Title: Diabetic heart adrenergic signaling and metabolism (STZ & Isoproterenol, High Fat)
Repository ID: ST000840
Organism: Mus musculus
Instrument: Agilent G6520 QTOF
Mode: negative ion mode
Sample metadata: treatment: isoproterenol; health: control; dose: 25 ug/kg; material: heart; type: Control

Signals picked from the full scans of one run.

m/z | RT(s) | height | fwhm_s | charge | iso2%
943.480 | 1648 | 9.0e2 | 16 | - | -
198.944 | 1649 | 1.8e3 | 179 | - | -
321.196 | 1649 | 1.5e3 | 10 | - | -
596.299 | 1649 | 1.4e3 | 15 | - | -
351.206 | 1649 | 1.1e3 | 11 | - | -
556.306 | 1649 | 1.1e3 | 9 | - | -
211.071 | 1650 | 1.2e3 | 10 | - | -
269.237 | 1652 | 1.6e3 | 12 | - | -
693.947 | 1652 | 9.1e2 | 169 | - | -
395.236 | 1653 | 1.1e3 | 19 | - | -
653.074 | 1654 | 1.1e3 | 24 | - | -
292.879 | 1654 | 8.7e2 | 27 | - | -
557.436 | 1655 | 1.5e3 | 43 | 1 | -
288.896 | 1655 | 1.3e3 | 25 | - | -
272.871 | 1656 | 1.5e3 | 67 | - | -
325.017 | 1656 | 1.1e3 | 78 | - | -
461.735 | 1656 | 9.3e2 | 26 | - | -
447.253 | 1657 | 8.8e2 | 14 | - | -
380.963 | 1657 | 8.4e2 | 7 | - | -
655.078 | 1658 | 9.4e2 | 9 | 1 | -
603.939 | 1659 | 1.7e3 | 114 | - | -
461.244 | 1660 | 1.8e3 | 19 | - | -
907.501 | 1660 | 1.5e3 | 70 | - | -
289.047 | 1660 | 1.0e3 | 47 | - | -
923.477 | 1661 | 4.1e3 | 34 | 1 | -
272.869 | 1661 | 1.3e3 | 10 | - | -
194.898 | 1662 | 3.1e3 | 64 | - | -
262.994 | 1662 | 1.7e3 | 10 | - | -
393.229 | 1663 | 1.6e3 | 8 | 1 | -
639.189 | 1663 | 1.1e3 | 11 | - | -
309.267 | 1663 | 1.1e3 | 23 | - | -
810.491 | 1663 | 8.2e2 | 47 | - | -
909.515 | 1663 | 8.1e2 | 41 | - | -
311.156 | 1664 | 1.2e3 | 35 | - | -
380.956 | 1664 | 8.9e2 | 11 | - | -
393.225 | 1665 | 2.4e3 | 21 | 1 | -
533.432 | 1665 | 8.5e2 | 25 | - | -
559.453 | 1667 | 1.8e3 | 41 | - | -
479.157 | 1668 | 3.8e3 | 16 | 1 | 23
833.557 | 1668 | 1.2e3 | 17 | - | -
925.484 | 1668 | 9.3e2 | 34 | - | -
967.512 | 1668 | 8.7e2 | 81 | 1 | -
717.162 | 1668 | 8.5e2 | 15 | - | -
247.035 | 1670 | 9.1e2 | 12 | - | -
248.963 | 1671 | 1.0e3 | 9 | - | -
792.532 | 1671 | 8.3e2 | 18 | - | -
944.482 | 1671 | 8.2e2 | 61 | - | -
913.541 | 1672 | 1.6e3 | 62 | - | -
312.892 | 1672 | 8.5e2 | 8 | - | -
437.250 | 1672 | 8.2e2 | 26 | - | -
717.153 | 1672 | 8.2e2 | 10 | 1 | -
945.474 | 1673 | 8.2e2 | 49 | - | -
846.477 | 1674 | 1.0e3 | 42 | - | -
520.093 | 1675 | 1.1e3 | 52 | - | -
227.190 | 1675 | 9.0e2 | 39 | - | -
792.539 | 1675 | 8.6e2 | 7 | - | -
247.033 | 1676 | 9.6e2 | 16 | - | -
369.221 | 1677 | 1.1e3 | 29 | - | -
789.962 | 1677 | 9.2e2 | 17 | - | -
445.209 | 1677 | 8.5e2 | 14 | - | -
262.995 | 1678 | 1.1e3 | 46 | - | -
461.247 | 1678 | 1.0e3 | 8 | - | -
777.518 | 1678 | 9.4e2 | 8 | - | -
575.095 | 1678 | 8.9e2 | 23 | 1 | -
943.479 | 1679 | 1.3e3 | 64 | - | -
211.071 | 1680 | 9.7e2 | 16 | - | -
577.116 | 1682 | 1.5e3 | 19 | 1 | 68
624.328 | 1682 | 1.0e3 | 17 | - | -
419.240 | 1683 | 1.0e3 | 27 | - | -
430.956 | 1683 | 8.7e2 | 52 | - | -
773.127 | 1684 | 3.3e3 | 28 | - | -
248.961 | 1685 | 1.0e3 | 14 | - | -
433.275 | 1685 | 9.4e2 | 45 | - | -
575.100 | 1685 | 9.3e2 | 30 | - | -
908.505 | 1685 | 9.2e2 | 60 | - | -
775.125 | 1686 | 2.1e3 | 32 | - | -
623.328 | 1686 | 2.0e3 | 25 | - | -
285.087 | 1686 | 1.1e3 | 20 | - | -
407.258 | 1686 | 8.7e2 | 28 | - | -
774.130 | 1687 | 1.6e3 | 36 | - | -
289.047 | 1687 | 1.2e3 | 22 | - | -
539.123 | 1687 | 9.9e2 | 31 | 1 | -
327.218 | 1688 | 9.9e2 | 27 | - | -
146.020 | 1688 | 8.4e2 | 88 | - | -
285.084 | 1688 | 7.9e2 | 19 | - | -
208.923 | 1689 | 1.2e3 | 22 | - | -
776.127 | 1689 | 1.1e3 | 40 | - | -
792.538 | 1690 | 1.0e3 | 14 | - | -
590.150 | 1690 | 8.3e2 | 20 | - | -
897.563 | 1691 | 1.1e3 | 24 | - | -
391.272 | 1692 | 2.3e3 | 83 | - | -
791.527 | 1692 | 9.8e2 | 36 | - | -
591.148 | 1693 | 1.2e3 | 26 | - | -
971.476 | 1694 | 1.6e3 | 25 | - | -
116.955 | 1695 | 1.2e3 | 52 | - | -
649.342 | 1695 | 9.1e2 | 26 | 1 | -
780.469 | 1695 | 8.7e2 | 24 | - | -
681.133 | 1695 | 8.4e2 | 44 | - | -
1185.697 | 1696 | 2.6e3 | 109 | - | -
589.149 | 1696 | 1.8e3 | 22 | - | -
